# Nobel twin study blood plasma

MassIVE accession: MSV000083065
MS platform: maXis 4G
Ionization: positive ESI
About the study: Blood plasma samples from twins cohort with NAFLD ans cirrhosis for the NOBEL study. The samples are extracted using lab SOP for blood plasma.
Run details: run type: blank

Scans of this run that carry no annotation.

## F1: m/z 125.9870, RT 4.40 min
strong (>30%): 84.9610
medium (5-30%): 83.0060 93.0193 97.0665 111.0245
weak (<5%): 98.8993 102.9696 104.0315 113.9288 120.9918

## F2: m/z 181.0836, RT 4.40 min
strong (>30%): 123.0417 159.9725 181.0852
medium (5-30%): 97.9712 113.9635 121.1034 137.0542 153.0708 163.0375 175.9899

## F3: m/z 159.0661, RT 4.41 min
strong (>30%): 98.9776 128.9537 159.0640
medium (5-30%): 76.9273 125.0097 128.9361 129.9546 137.0426 140.0513 146.9618

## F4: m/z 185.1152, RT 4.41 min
strong (>30%): 185.1156
medium (5-30%): 84.9626 99.0624 142.9552 144.9885 163.1148 163.9402 181.0152 181.1265 181.9512

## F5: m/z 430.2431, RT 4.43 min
strong (>30%): 216.1216 430.2445
medium (5-30%): 115.0394 123.1182 217.1273 255.8977 260.9984 312.0489 319.2985 347.0540

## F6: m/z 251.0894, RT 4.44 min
strong (>30%): 251.0891
medium (5-30%): 115.9608 123.1180 131.0015 157.0158 166.9872 180.0541 191.0321 210.0531 216.1373

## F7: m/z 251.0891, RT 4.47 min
strong (>30%): 251.0898
medium (5-30%): 123.0436 127.0320 131.0651 163.0741 177.0053 228.0631 229.9270 234.9427 248.8969

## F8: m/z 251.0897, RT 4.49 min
strong (>30%): 251.0888
medium (5-30%): 81.0692 83.0116 143.0017 173.0113 179.0647 181.0925 210.0774 228.9676 240.1225

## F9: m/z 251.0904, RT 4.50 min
strong (>30%): 251.0888
medium (5-30%): 130.0296 131.0022 155.9738 179.0623 192.0732 195.1066 205.0149 225.0456 229.0163

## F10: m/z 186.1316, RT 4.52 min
strong (>30%): 75.0254 128.9510 163.1159 163.9427 181.9537
medium (5-30%): 97.9930 107.0534 127.1010 144.9905 181.1222

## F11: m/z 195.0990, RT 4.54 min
strong (>30%): 135.0450 195.0999
medium (5-30%): 98.9863 109.9627 128.9459 129.9876 131.0033 157.0184 171.9563 191.0540

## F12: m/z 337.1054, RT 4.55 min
strong (>30%): 337.1052
medium (5-30%): 100.9955 120.9582 139.0093 143.0530 229.0754 257.9799 265.0913 308.9041 335.0828

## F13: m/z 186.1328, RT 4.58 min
strong (>30%): 163.1167
medium (5-30%): 105.9353 109.0659 111.0788 127.0713 128.9509 141.9523 145.1086 163.9418 181.1236

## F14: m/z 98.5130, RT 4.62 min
strong (>30%): 96.0110
medium (5-30%): 87.0052 88.0044

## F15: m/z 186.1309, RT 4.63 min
strong (>30%): 163.1144 181.9504
medium (5-30%): 127.0913 128.9506 144.9665 159.9723 164.1195 167.1122 181.1260 182.1277

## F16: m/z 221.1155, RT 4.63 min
strong (>30%): 221.1154
medium (5-30%): 95.0849 98.9892 105.0340 176.8958 179.1151 180.9451 184.0666 190.9967 215.0067

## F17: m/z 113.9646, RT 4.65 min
strong (>30%): 90.9499 100.0098 113.9647
medium (5-30%): 86.9943 90.0042 91.0022 99.0083 101.0148 102.0085 109.0217

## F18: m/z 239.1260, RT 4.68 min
strong (>30%): 165.0893 239.1255
medium (5-30%): 123.0419 157.0151 166.0880 181.0849 190.9855 197.0077 200.0396 210.9169

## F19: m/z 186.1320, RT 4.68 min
strong (>30%): 145.1054 163.1163 181.1288 181.9500 186.1340
medium (5-30%): 127.0974 128.9496 144.9939 145.9299 163.9405

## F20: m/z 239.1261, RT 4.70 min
strong (>30%): 165.0855 239.1256
medium (5-30%): 114.9179 124.0420 155.9792 166.0955 176.9539 178.9963 219.0426 220.8790

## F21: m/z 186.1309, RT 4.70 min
strong (>30%): 127.0949 163.1159 181.1250
medium (5-30%): 128.9512 144.9915 145.1054 163.9420 164.0611 164.1170 181.9548

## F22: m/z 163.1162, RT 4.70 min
strong (>30%): 108.0554 122.0228 134.9814 139.9835 149.0670 151.0372 151.0686 159.0036
medium (5-30%): 102.9719 134.0675

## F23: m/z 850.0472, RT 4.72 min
strong (>30%): 808.0000
medium (5-30%): 186.0791 227.9260 234.9860 319.9354 675.9913 693.9786 809.0063 810.0186 850.0426

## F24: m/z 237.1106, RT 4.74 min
strong (>30%): 123.0422 237.1101
medium (5-30%): 84.9579 127.0072 135.9609 167.0191 177.0310 187.0134 209.9365 214.9319

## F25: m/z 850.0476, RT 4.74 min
strong (>30%): 807.9998
medium (5-30%): 319.9361 359.9455 390.9202 543.9500 675.9758 676.9819 766.6282 809.0129 850.0527

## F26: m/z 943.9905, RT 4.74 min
strong (>30%): 943.9864
medium (5-30%): 394.8846 446.1239 566.3895 573.0701 729.8896 754.3835 790.6586 874.9915 922.0369

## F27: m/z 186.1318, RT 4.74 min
strong (>30%): 163.1156 181.1285 181.9520
medium (5-30%): 127.0922 128.9511 145.1056 145.9313 163.9429 164.1171 167.1070

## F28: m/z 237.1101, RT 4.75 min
strong (>30%): 123.0427 237.1125
medium (5-30%): 165.0938 198.0183 203.0238 219.1097 221.0510 231.0304 231.9388 233.9433

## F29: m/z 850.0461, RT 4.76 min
strong (>30%): 808.0016
medium (5-30%): 144.9523 151.9697 227.9231 451.9550 563.9545 675.9731 807.9203 808.9909 850.0516

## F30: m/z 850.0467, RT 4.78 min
strong (>30%): 807.9969
medium (5-30%): 270.0858 319.9378 342.2523 388.9875 675.9811 809.0063
weak (<5%): 536.9883 598.8090 762.7990

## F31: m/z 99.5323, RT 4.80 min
strong (>30%): 87.0061 90.9464 96.0092
medium (5-30%): 80.9480 83.0886 88.0237 98.0317

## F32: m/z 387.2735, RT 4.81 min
strong (>30%): 205.1313
medium (5-30%): 178.1212 196.1306 206.1336 312.9413
weak (<5%): 129.0569 207.0071 231.0687 271.1798 368.8508

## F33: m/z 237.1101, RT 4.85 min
strong (>30%): 123.0434 237.1116
medium (5-30%): 137.0555 167.0271 201.0992 201.9203 213.0053 215.0580 230.9606 232.0045

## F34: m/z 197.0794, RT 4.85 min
strong (>30%): 197.0789
medium (5-30%): 111.9622 113.9669 125.9621 127.0432 133.0248 145.0546 163.0113 172.9791 183.1436

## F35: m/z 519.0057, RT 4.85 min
strong (>30%): 440.9753 498.4935 507.4916
medium (5-30%): 133.1685 185.0135 221.9581 266.9989 307.1507 460.9380 516.5087

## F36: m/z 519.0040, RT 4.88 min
strong (>30%): 498.4912 507.4955 519.0104
medium (5-30%): 169.0085 203.0281 254.9703 315.8633 436.1265 442.4931 443.4181

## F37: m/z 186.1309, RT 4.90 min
strong (>30%): 163.1158 181.1280
medium (5-30%): 75.0266 127.0964 145.1028 146.9617 163.9427 164.1206 181.9472 186.1312

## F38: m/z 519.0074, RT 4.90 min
strong (>30%): 498.5051 507.4980 507.9999
medium (5-30%): 369.9724 372.9062 431.8693 448.0973 459.2180 463.0185 498.9986

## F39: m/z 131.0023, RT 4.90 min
strong (>30%): 90.9058 121.9685 122.0193
medium (5-30%): 88.0149 89.9070 90.9456 101.0305 108.0436 118.0015 128.0521

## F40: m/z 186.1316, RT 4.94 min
strong (>30%): 127.0946 163.1157 181.1254
medium (5-30%): 128.9508 143.9245 144.9935 145.1083 163.9439 182.1290 186.1325

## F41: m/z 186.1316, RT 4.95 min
strong (>30%): 145.1057 163.1156 181.1266
medium (5-30%): 75.0270 127.0946 128.0945 146.1086 163.9421 164.1155 186.1314

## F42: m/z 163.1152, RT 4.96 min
strong (>30%): 89.0648 107.0654 116.9943 137.0577 138.9641 140.0621 163.1182
medium (5-30%): 121.0463

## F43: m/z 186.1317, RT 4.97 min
strong (>30%): 145.1045 163.1147 181.1262
medium (5-30%): 84.9600 127.0925 161.9337 163.0051 163.9427 181.0216 181.9489

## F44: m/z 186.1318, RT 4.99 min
strong (>30%): 145.1061 163.1154
medium (5-30%): 79.0226 84.9617 127.0946 128.9543 144.9922 164.1231 181.1268 181.9543

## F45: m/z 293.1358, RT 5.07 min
strong (>30%): 293.1340
medium (5-30%): 84.9614 132.9611 140.0103 149.0108 201.0658 232.8846 271.9449 279.0037 285.0738

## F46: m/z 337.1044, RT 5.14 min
strong (>30%): 337.1045
medium (5-30%): 163.9706 168.9811 181.9840 200.7989 214.9595 215.0562 305.0244 318.9290 332.2178

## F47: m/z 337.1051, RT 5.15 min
strong (>30%): 337.1062
medium (5-30%): 134.9477 177.0888 184.0757 184.9765 185.0293 199.1500 235.9722 240.9934 273.8756

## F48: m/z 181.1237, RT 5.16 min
strong (>30%): 123.0822
medium (5-30%): 100.0274 116.0043 123.9687 124.0806 141.9599 157.9731 159.9645 163.0068 164.0527

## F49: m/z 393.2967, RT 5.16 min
strong (>30%): 393.2997
medium (5-30%): 127.0048 149.0246 163.0044 237.1156 246.9212 281.1339 289.9753 331.9954 333.1645

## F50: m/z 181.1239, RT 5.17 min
strong (>30%): 123.0813
medium (5-30%): 97.9695 123.0436 135.9932 139.9234 152.0402 156.1425 159.9772 164.9847 176.0477

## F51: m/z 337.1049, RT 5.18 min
strong (>30%): 337.1062
medium (5-30%): 190.1264 221.0742 222.0465 222.9824 241.0798 251.0648 265.0781 313.2083 331.2129

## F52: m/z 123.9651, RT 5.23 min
strong (>30%): 78.0353 81.9426 83.0587 93.0179 100.0352 103.0055 113.9641 123.9637
medium (5-30%): 98.9558 114.9662

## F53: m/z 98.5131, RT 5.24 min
strong (>30%): 87.0056 96.0098
medium (5-30%): 87.0856 88.0047 91.0182 95.0100

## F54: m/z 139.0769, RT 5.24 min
strong (>30%): 139.0765
medium (5-30%): 79.0200 90.0220 90.9499 97.0656 97.9602 98.0222 98.8990 98.9743 100.0285

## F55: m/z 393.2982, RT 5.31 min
strong (>30%): 393.2952
medium (5-30%): 150.0249 159.0658 256.9338 267.8621 270.9929 282.0147 332.8797 348.0312 358.0139

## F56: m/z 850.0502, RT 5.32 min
strong (>30%): 807.9987
medium (5-30%): 175.9900 319.9240 348.9695 349.7731 476.2429 563.9594 710.0084 809.0057 850.0583

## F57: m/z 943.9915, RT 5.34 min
strong (>30%): 943.9913
medium (5-30%): 233.1308 371.0100 602.0363 641.1908 724.8990 733.9590 782.1811 785.4673 941.4946

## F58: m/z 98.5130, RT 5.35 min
strong (>30%): 87.0048 96.0096
medium (5-30%): 88.0252
weak (<5%): 88.0072

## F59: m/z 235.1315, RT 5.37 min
strong (>30%): 235.1305
medium (5-30%): 82.9451 92.8997 137.0612 155.0473 172.9491 185.9716 196.0067 207.9104 228.9647

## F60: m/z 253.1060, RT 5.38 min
strong (>30%): 123.0411 137.0569 253.1061
medium (5-30%): 107.0176 121.0608 135.0099 164.0791 181.0457 197.1068 219.0061
